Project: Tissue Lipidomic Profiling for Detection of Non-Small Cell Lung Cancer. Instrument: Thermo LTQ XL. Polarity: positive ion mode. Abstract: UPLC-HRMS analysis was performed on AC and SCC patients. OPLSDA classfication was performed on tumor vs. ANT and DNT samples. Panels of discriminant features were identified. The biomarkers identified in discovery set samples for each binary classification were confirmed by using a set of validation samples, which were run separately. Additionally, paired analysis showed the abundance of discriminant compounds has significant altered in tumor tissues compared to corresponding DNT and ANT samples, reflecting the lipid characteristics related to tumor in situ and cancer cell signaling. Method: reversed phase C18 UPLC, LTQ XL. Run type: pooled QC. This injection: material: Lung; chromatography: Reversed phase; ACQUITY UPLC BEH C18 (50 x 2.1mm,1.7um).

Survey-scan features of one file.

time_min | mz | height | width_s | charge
14.39 | 659.497 | 2.9e4 | 9 | -
14.39 | 760.582 | 2.8e4 | 14 | -
14.39 | 522.594 | 1.5e4 | 64 | -
14.39 | 358.366 | 1.4e4 | 55 | -
14.39 | 680.477 | 1.3e4 | 27 | -
14.43 | 852.680 | 8.9e4 | 9 | -
14.43 | 756.588 | 6.2e4 | 14 | 1
14.43 | 124.038 | 1.2e4 | 34 | -
14.43 | 251.142 | 1.0e4 | 7 | -
14.43 | 735.570 | 1.0e4 | 39 | -
14.47 | 189.356 | 1.3e4 | 27 | -
14.47 | 189.363 | 1.2e4 | 34 | -
14.47 | 189.376 | 1.0e4 | 64 | -
14.47 | 223.148 | 9.4e3 | 39 | -
14.47 | 189.384 | 7.6e3 | 66 | -
14.50 | 283.756 | 7.7e4 | 25 | -
14.50 | 197.128 | 6.7e4 | 14 | -
14.50 | 835.662 | 3.9e4 | 11 | 1
14.50 | 203.423 | 3.6e4 | 11 | -
14.50 | 1229.824 | 1.8e4 | 11 | -
14.50 | 203.674 | 1.7e4 | 14 | -
14.50 | 54.019 | 1.2e4 | 18 | -
14.50 | 70.790 | 1.1e4 | 77 | -
14.50 | 68.731 | 1.1e4 | 27 | -
14.50 | 83.080 | 1.1e4 | 18 | -
14.50 | 189.334 | 1.1e4 | 11 | -
14.50 | 69.641 | 9.9e3 | 61 | -
14.50 | 244.668 | 9.3e3 | 16 | -
14.50 | 189.337 | 9.3e3 | 36 | -
14.50 | 189.388 | 9.2e3 | 30 | -
14.50 | 189.340 | 9.1e3 | 36 | -
14.50 | 189.321 | 8.4e3 | 34 | -
14.50 | 189.379 | 7.6e3 | 96 | -
14.54 | 814.713 | 8.4e4 | 14 | -
14.54 | 813.623 | 3.9e4 | 14 | 1
14.54 | 842.659 | 3.8e4 | 18 | 1
14.54 | 972.732 | 3.5e4 | 11 | -
14.54 | 85.083 | 2.7e4 | 107 | -
14.54 | 70.939 | 2.4e4 | 36 | -
14.54 | 225.148 | 1.9e4 | 23 | -
14.54 | 198.977 | 1.4e4 | 30 | -
14.54 | 189.345 | 1.2e4 | 30 | -
14.54 | 189.367 | 1.2e4 | 32 | -
14.54 | 788.623 | 1.0e4 | 23 | -
14.54 | 189.360 | 9.6e3 | 11 | -
14.54 | 60.056 | 9.5e3 | 25 | -
14.54 | 189.332 | 9.5e3 | 20 | -
14.54 | 60.409 | 9.1e3 | 27 | -
14.54 | 320.991 | 8.6e3 | 16 | -
14.54 | 197.117 | 7.7e3 | 20 | -
14.54 | 189.329 | 7.4e3 | 46 | -
14.58 | 787.646 | 8.6e4 | 16 | -
14.58 | 197.125 | 5.4e4 | 36 | -
14.58 | 198.985 | 3.9e4 | 18 | -
14.58 | 628.597 | 3.1e4 | 14 | -
14.58 | 788.702 | 3.1e4 | 9 | -
14.58 | 54.006 | 1.3e4 | 18 | -
14.58 | 189.358 | 1.1e4 | 39 | -
14.58 | 189.351 | 1.1e4 | 55 | -
14.58 | 53.510 | 7.6e3 | 20 | -
14.58 | 88.437 | 7.5e3 | 25 | -
14.58 | 189.391 | 7.4e3 | 59 | -
14.58 | 53.505 | 6.0e3 | 39 | -
14.62 | 664.584 | 8.2e4 | 11 | -
14.62 | 197.123 | 5.1e4 | 16 | -
14.62 | 69.044 | 3.8e4 | 25 | -
14.62 | 273.508 | 3.3e4 | 43 | -
14.62 | 817.658 | 2.6e4 | 25 | -
14.66 | 809.645 | 1.9e4 | 11 | -
14.69 | 734.566 | 2.4e4 | 73 | -
14.69 | 343.294 | 1.7e4 | 57 | -
14.69 | 238.094 | 1.0e4 | 32 | -
14.69 | 174.161 | 7.9e3 | 25 | -
14.73 | 800.613 | 4.1e4 | 9 | 1
14.73 | 198.981 | 2.4e4 | 32 | -
14.73 | 894.692 | 1.5e4 | 11 | -
14.73 | 124.038 | 9.2e3 | 11 | -
14.73 | 279.162 | 8.6e3 | 20 | -
14.77 | 690.600 | 1.1e5 | 9 | 1
14.77 | 774.598 | 7.2e4 | 11 | 1
14.77 | 593.595 | 7.1e4 | 9 | 1
14.77 | 61.065 | 6.8e3 | 18 | -
14.77 | 223.147 | 5.5e3 | 23 | -
14.77 | 110.059 | 5.0e3 | 20 | -
14.81 | 90.634 | 9.9e4 | 12 | -
14.81 | 876.680 | 2.1e4 | 9 | -
14.81 | 121.125 | 1.5e4 | 11 | -
14.81 | 786.599 | 1.1e4 | 25 | -
14.81 | 150.111 | 8.0e3 | 9 | -
14.81 | 622.610 | 7.2e3 | 11 | -
14.85 | 648.625 | 7.6e4 | 9 | -
14.85 | 666.636 | 4.7e4 | 9 | -
14.85 | 872.633 | 3.5e4 | 11 | 1
14.85 | 280.262 | 2.2e4 | 52 | -
14.85 | 596.594 | 1.7e4 | 18 | -
14.85 | 384.352 | 1.4e4 | 9 | -
14.85 | 550.625 | 9.2e3 | 20 | -
14.85 | 616.598 | 9.1e3 | 11 | -
14.85 | 735.568 | 8.2e3 | 27 | -
14.85 | 209.153 | 6.9e3 | 23 | -
14.85 | 494.563 | 5.3e3 | 23 | -
14.89 | 298.273 | 2.3e4 | 32 | -
14.89 | 648.589 | 2.0e4 | 16 | -
14.89 | 660.625 | 1.9e4 | 11 | -
14.89 | 800.649 | 1.7e4 | 14 | -
14.89 | 640.618 | 9.1e3 | 9 | -
14.89 | 674.605 | 8.8e3 | 16 | -
14.89 | 826.664 | 8.6e3 | 14 | -
14.89 | 801.629 | 7.6e3 | 18 | -
14.89 | 1229.783 | 7.0e3 | 16 | -
14.92 | 833.707 | 7.6e4 | 11 | 1
14.92 | 608.595 | 6.7e4 | 9 | 1
14.92 | 680.477 | 2.2e4 | 30 | 1
14.92 | 801.649 | 1.8e4 | 11 | -
14.92 | 328.284 | 1.2e4 | 27 | -
14.92 | 823.664 | 1.0e4 | 9 | -
14.92 | 735.577 | 9.4e3 | 20 | -
14.92 | 60.044 | 6.5e3 | 74 | -
14.92 | 103.086 | 4.4e3 | 11 | -
14.96 | 852.680 | 9.6e4 | 11 | 1
14.96 | 828.683 | 7.1e4 | 11 | 1
14.96 | 619.523 | 4.8e4 | 9 | -
14.96 | 392.285 | 3.0e4 | 32 | -
14.96 | 904.711 | 1.7e4 | 21 | 1
15.00 | 834.633 | 4.5e4 | 9 | 1
15.00 | 776.650 | 3.5e4 | 9 | 1
15.00 | 598.574 | 2.3e4 | 25 | 1
15.00 | 338.340 | 2.2e4 | 18 | -
15.00 | 642.602 | 2.1e4 | 9 | 1
15.00 | 566.567 | 9.0e3 | 14 | -
15.00 | 297.261 | 8.4e3 | 34 | -
15.00 | 502.313 | 7.9e3 | 25 | -
15.00 | 228.195 | 6.7e3 | 18 | -
15.04 | 758.602 | 9.2e4 | 9 | 1
15.04 | 666.600 | 7.1e4 | 11 | 1
15.04 | 831.692 | 4.0e4 | 11 | 1
15.04 | 784.616 | 3.0e4 | 14 | 1
15.04 | 808.619 | 2.5e4 | 14 | -
15.04 | 130.159 | 1.7e4 | 11 | -
15.04 | 79.989 | 1.5e4 | 14 | -
15.04 | 358.366 | 1.5e4 | 14 | -
15.04 | 537.532 | 1.1e4 | 30 | -
15.04 | 146.080 | 8.9e3 | 68 | -
15.04 | 125.107 | 7.8e3 | 18 | -
15.11 | 693.684 | 1.0e5 | 7 | -
15.11 | 810.635 | 2.2e4 | 11 | -
15.11 | 124.038 | 1.3e4 | 41 | -
15.11 | 198.989 | 1.2e4 | 55 | -
15.15 | 670.607 | 7.1e4 | 9 | 1
15.15 | 844.675 | 4.9e4 | 9 | 1
15.15 | 870.691 | 3.9e4 | 9 | 1
15.15 | 69.044 | 3.7e4 | 18 | -
15.15 | 804.700 | 2.3e4 | 9 | -
15.15 | 894.690 | 1.6e4 | 14 | -
15.15 | 58.621 | 1.4e4 | 57 | -
15.19 | 197.128 | 5.9e4 | 9 | -
15.19 | 815.673 | 5.6e4 | 16 | 1
15.19 | 198.985 | 4.3e4 | 16 | -
15.19 | 674.641 | 4.2e4 | 9 | -
15.19 | 815.653 | 3.8e4 | 11 | -
15.19 | 604.597 | 3.0e4 | 9 | 1
15.19 | 96.044 | 1.6e4 | 32 | -
15.19 | 197.046 | 1.4e4 | 55 | -
15.19 | 197.207 | 1.2e4 | 23 | -
15.19 | 189.367 | 1.1e4 | 27 | -
15.19 | 189.352 | 1.1e4 | 36 | -
15.19 | 189.337 | 1.1e4 | 16 | -
15.19 | 189.373 | 9.3e3 | 64 | -
15.19 | 189.384 | 8.6e3 | 16 | -
15.19 | 524.507 | 7.7e3 | 30 | -
15.19 | 189.381 | 7.2e3 | 89 | -
15.19 | 60.056 | 7.0e3 | 36 | -
15.19 | 53.510 | 6.3e3 | 55 | -
15.19 | 53.504 | 6.3e3 | 52 | -
15.22 | 837.677 | 4.3e4 | 11 | 1
15.22 | 816.667 | 4.2e4 | 7 | -
15.22 | 906.255 | 3.5e4 | 9 | -
15.22 | 203.927 | 2.7e4 | 9 | -
15.22 | 885.660 | 1.7e4 | 11 | -
15.22 | 54.005 | 1.3e4 | 20 | -
15.22 | 432.278 | 1.2e4 | 25 | -
15.22 | 482.951 | 1.1e4 | 16 | -
15.22 | 68.732 | 9.6e3 | 20 | -
15.22 | 53.512 | 8.4e3 | 18 | -
15.22 | 189.327 | 8.3e3 | 36 | -
15.22 | 60.408 | 8.2e3 | 57 | -
15.22 | 189.370 | 7.7e3 | 59 | -
15.22 | 189.343 | 7.5e3 | 29 | -
15.26 | 828.645 | 1.3e4 | 14 | -
15.26 | 79.020 | 6.2e3 | 20 | -
15.34 | 802.629 | 5.6e4 | 9 | -
15.34 | 132.101 | 1.7e4 | 36 | -
15.34 | 565.563 | 1.6e4 | 38 | -
15.34 | 854.699 | 9.2e3 | 16 | -
15.34 | 194.060 | 6.7e3 | 25 | -
15.38 | 367.334 | 2.0e4 | 7 | -
15.38 | 141.113 | 1.3e4 | 37 | -
15.38 | 186.221 | 5.6e3 | 18 | -
15.41 | 662.641 | 5.6e4 | 14 | 1
15.41 | 624.625 | 3.9e4 | 11 | -
15.41 | 663.567 | 2.6e4 | 9 | -
15.41 | 906.728 | 9.6e3 | 16 | -
15.45 | 874.650 | 8.7e4 | 11 | 1
15.45 | 830.696 | 3.9e4 | 11 | 1
15.45 | 856.713 | 3.7e4 | 11 | 1
15.45 | 593.594 | 9.9e3 | 25 | -
15.45 | 476.304 | 5.6e3 | 11 | -
15.49 | 197.126 | 2.5e4 | 16 | -
15.49 | 880.710 | 2.2e4 | 11 | 1
15.49 | 681.684 | 2.2e4 | 9 | -
15.49 | 647.555 | 1.9e4 | 9 | -
15.49 | 618.613 | 1.6e4 | 11 | -
15.49 | 177.035 | 1.1e4 | 14 | -
15.49 | 668.616 | 1.1e4 | 9 | -
15.49 | 310.237 | 5.7e3 | 21 | -
15.53 | 670.631 | 2.0e4 | 9 | -
15.53 | 847.289 | 1.7e4 | 11 | 1
15.53 | 804.680 | 1.6e4 | 9 | -
15.53 | 786.634 | 1.4e4 | 11 | -
15.53 | 228.195 | 5.6e3 | 53 | -
15.53 | 100.075 | 5.0e3 | 61 | -
15.53 | 54.017 | 3.6e3 | 12 | -
15.57 | 812.651 | 3.1e4 | 9 | -
15.57 | 406.327 | 9.8e3 | 45 | -
15.57 | 101.095 | 4.7e3 | 28 | -
15.60 | 981.275 | 3.1e4 | 9 | -
15.60 | 608.631 | 2.6e4 | 9 | -
15.60 | 429.407 | 2.3e4 | 25 | -
15.60 | 736.641 | 1.2e4 | 7 | -
15.60 | 118.122 | 9.8e3 | 34 | -
15.60 | 898.722 | 9.7e3 | 16 | -
15.60 | 189.360 | 4.7e3 | 21 | -
15.64 | 872.707 | 2.1e4 | 11 | 1
15.64 | 787.668 | 5.2e3 | 28 | -
15.64 | 614.568 | 3.1e3 | 14 | -
15.68 | 676.657 | 7.1e4 | 9 | 1
15.68 | 392.290 | 1.0e4 | 25 | -
15.68 | 846.691 | 7.2e3 | 11 | -
15.68 | 618.594 | 6.0e3 | 11 | -
15.68 | 54.011 | 5.2e3 | 31 | -
15.68 | 189.340 | 4.8e3 | 18 | -
15.68 | 102.123 | 3.8e3 | 14 | -
15.72 | 695.699 | 1.1e5 | 9 | 1
15.72 | 632.630 | 7.3e4 | 9 | 1
15.72 | 672.623 | 3.8e4 | 9 | 1
15.72 | 197.128 | 2.8e4 | 18 | -
15.72 | 279.163 | 1.2e4 | 32 | -
15.72 | 1229.772 | 7.8e3 | 23 | -
15.72 | 442.721 | 5.6e3 | 16 | -
15.72 | 189.376 | 5.0e3 | 37 | -
15.72 | 189.323 | 4.6e3 | 18 | -
15.72 | 60.409 | 4.5e3 | 16 | -
15.72 | 138.091 | 4.3e3 | 21 | -
15.72 | 53.513 | 4.2e3 | 23 | -
15.72 | 190.926 | 3.9e3 | 11 | -
15.72 | 54.003 | 3.5e3 | 18 | -
15.76 | 830.660 | 2.8e4 | 9 | -
15.76 | 61.039 | 7.8e3 | 32 | -
15.76 | 151.096 | 7.4e3 | 28 | -
15.76 | 530.344 | 6.9e3 | 39 | -
15.76 | 282.948 | 5.6e3 | 19 | -
15.76 | 315.611 | 4.8e3 | 11 | -
15.76 | 373.341 | 4.2e3 | 29 | -
15.79 | 62.059 | 1.3e4 | 7 | -
15.79 | 393.289 | 4.1e3 | 22 | -
15.79 | 103.075 | 3.0e3 | 16 | -
15.83 | 177.033 | 1.1e5 | 73 | -
15.83 | 920.305 | 9.0e3 | 14 | -
15.83 | 134.986 | 5.5e3 | 48 | -
15.83 | 189.351 | 4.3e3 | 16 | -
15.87 | 121.120 | 2.3e4 | 14 | -
15.87 | 922.316 | 5.7e3 | 12 | -
15.87 | 54.007 | 5.1e3 | 18 | -
15.87 | 119.106 | 3.7e3 | 16 | -
15.87 | 74.834 | 2.9e3 | 12 | -
15.91 | 652.657 | 3.6e4 | 9 | 1
15.91 | 1054.293 | 1.8e4 | 9 | -
15.91 | 892.736 | 1.1e4 | 11 | 1
15.91 | 429.598 | 8.8e3 | 10 | -
15.91 | 250.957 | 8.7e3 | 24 | -
15.91 | 100.111 | 8.2e3 | 46 | -
15.91 | 84.082 | 4.7e3 | 14 | -
15.91 | 68.737 | 2.3e3 | 11 | -
15.95 | 664.657 | 3.0e4 | 11 | 1
15.95 | 244.192 | 5.0e3 | 15 | -
15.95 | 241.650 | 4.2e3 | 9 | -
15.99 | 59.061 | 3.7e3 | 27 | -
15.99 | 118.123 | 3.7e3 | 15 | -
16.02 | 764.673 | 2.1e4 | 8 | 1
16.02 | 436.339 | 1.5e4 | 31 | -
16.02 | 738.656 | 1.0e4 | 9 | 1
16.02 | 90.976 | 7.4e3 | 40 | -
16.02 | 818.718 | 7.3e3 | 5 | -
16.02 | 116.070 | 6.2e3 | 31 | -
16.02 | 358.371 | 5.8e3 | 9 | -
16.02 | 406.332 | 4.0e3 | 18 | -
16.02 | 172.152 | 3.4e3 | 13 | -
16.03 | 636.661 | 2.3e4 | 8 | 1
16.03 | 790.688 | 1.6e4 | 9 | 1
16.03 | 171.150 | 1.2e4 | 40 | -
16.03 | 791.690 | 1.0e4 | 8 | -
16.03 | 792.713 | 8.3e3 | 4 | -
16.03 | 900.740 | 6.7e3 | 8 | 1
16.03 | 680.478 | 5.2e3 | 20 | -
16.03 | 198.994 | 3.9e3 | 18 | -
16.03 | 117.146 | 2.2e3 | 11 | -
16.04 | 79.989 | 1.4e4 | 45 | -
16.04 | 815.708 | 1.0e4 | 12 | -
16.04 | 874.721 | 4.3e3 | 8 | -
16.04 | 174.129 | 4.0e3 | 17 | -
16.04 | 818.729 | 3.7e3 | 9 | -
16.04 | 202.143 | 3.2e3 | 8 | -
16.06 | 88.075 | 4.9e4 | 77 | -
16.06 | 132.102 | 9.6e3 | 7 | -
16.06 | 227.165 | 6.3e3 | 10 | -
16.06 | 280.166 | 4.8e3 | 15 | -
16.06 | 866.719 | 4.6e3 | 9 | -
16.07 | 413.264 | 4.4e3 | 20 | -
16.09 | 197.122 | 1.9e4 | 8 | -
16.09 | 429.409 | 1.6e4 | 12 | -
16.09 | 150.112 | 1.3e4 | 10 | -
16.09 | 338.344 | 6.2e3 | 6 | -
16.09 | 324.220 | 5.8e3 | 9 | -
16.09 | 503.318 | 5.6e3 | 10 | -
16.09 | 214.089 | 5.5e3 | 7 | -
16.09 | 187.126 | 5.3e3 | 27 | -
16.09 | 318.942 | 3.6e3 | 8 | -
16.09 | 537.531 | 3.4e3 | 6 | -
16.09 | 666.675 | 3.4e3 | 7 | -
16.09 | 1111.739 | 2.7e3 | 5 | -
16.11 | 155.129 | 5.7e3 | 11 | -
16.11 | 95.060 | 3.7e3 | 8 | -
16.12 | 678.673 | 2.9e4 | 6 | 1
16.12 | 968.765 | 2.0e4 | 6 | 1
16.12 | 969.767 | 1.3e4 | 6 | -
16.12 | 384.337 | 4.6e3 | 9 | -
16.12 | 384.934 | 4.1e3 | 6 | -
16.12 | 74.834 | 3.0e3 | 7 | -
16.14 | 197.120 | 2.6e4 | 22 | -
16.14 | 1128.313 | 1.5e4 | 6 | -
16.14 | 995.330 | 7.3e3 | 6 | 1
16.14 | 522.594 | 5.2e3 | 32 | -
16.14 | 195.123 | 5.1e3 | 8 | -
16.14 | 186.221 | 4.4e3 | 23 | -
16.14 | 53.517 | 4.3e3 | 12 | -
16.14 | 54.012 | 4.0e3 | 11 | -
16.15 | 842.719 | 1.4e4 | 15 | -
16.15 | 198.987 | 1.2e4 | 18 | -
16.15 | 843.734 | 8.3e3 | 9 | -
16.15 | 100.086 | 5.9e3 | 25 | -
16.15 | 197.201 | 5.2e3 | 15 | -
16.15 | 315.635 | 5.0e3 | 8 | -
16.15 | 272.937 | 4.5e3 | 25 | -
16.17 | 103.130 | 4.9e4 | 67 | -
16.17 | 197.117 | 2.1e4 | 6 | -
16.17 | 1129.312 | 1.7e4 | 5 | 1
16.17 | 901.643 | 7.9e3 | 5 | -
16.17 | 237.095 | 4.3e3 | 9 | -
16.17 | 994.785 | 4.3e3 | 9 | -
16.17 | 178.158 | 3.7e3 | 11 | -
16.17 | 178.037 | 3.6e3 | 17 | -
16.18 | 908.746 | 8.0e4 | 6 | 1
16.18 | 97.859 | 5.3e4 | 5 | -
16.18 | 392.290 | 1.5e4 | 18 | -
16.18 | 843.723 | 1.4e4 | 9 | -
16.18 | 886.672 | 1.1e4 | 5 | -
16.18 | 919.754 | 1.0e4 | 12 | -
16.18 | 863.690 | 6.5e3 | 5 | -
16.18 | 104.070 | 6.0e3 | 13 | -
16.18 | 915.680 | 5.4e3 | 7 | -
16.18 | 186.148 | 5.3e3 | 11 | -
16.18 | 85.058 | 5.0e3 | 14 | -
16.18 | 198.995 | 4.4e3 | 15 | -
16.18 | 287.073 | 4.3e3 | 7 | -
16.18 | 123.126 | 3.8e3 | 7 | -
16.18 | 91.517 | 3.0e3 | 5 | -
16.20 | 79.075 | 9.9e4 | 96 | -
16.20 | 121.117 | 1.1e4 | 8 | -
16.20 | 429.614 | 1.0e4 | 7 | -
16.20 | 966.626 | 8.5e3 | 9 | -
16.20 | 74.096 | 7.9e3 | 14 | -
16.20 | 618.642 | 6.8e3 | 7 | -
16.20 | 1142.367 | 4.9e3 | 39 | -
16.20 | 183.101 | 4.3e3 | 16 | -
16.21 | 944.768 | 3.9e4 | 7 | 1
16.21 | 868.735 | 2.7e4 | 17 | 1
16.21 | 197.122 | 2.5e4 | 5 | -
16.21 | 174.161 | 1.2e4 | 11 | -
16.21 | 436.345 | 8.1e3 | 38 | -
16.21 | 186.045 | 4.1e3 | 9 | -
16.23 | 174.159 | 7.2e4 | 98 | -
16.23 | 60.080 | 4.9e4 | 36 | -
16.23 | 918.751 | 1.4e4 | 16 | -
16.23 | 885.670 | 1.2e4 | 7 | -
16.23 | 224.956 | 4.8e3 | 6 | -
16.24 | 116.143 | 6.3e4 | 56 | -
16.24 | 1229.736 | 5.6e3 | 6 | -
16.24 | 814.691 | 4.5e3 | 10 | -
16.24 | 279.152 | 4.0e3 | 8 | -
16.26 | 324.216 | 1.9e4 | 71 | -
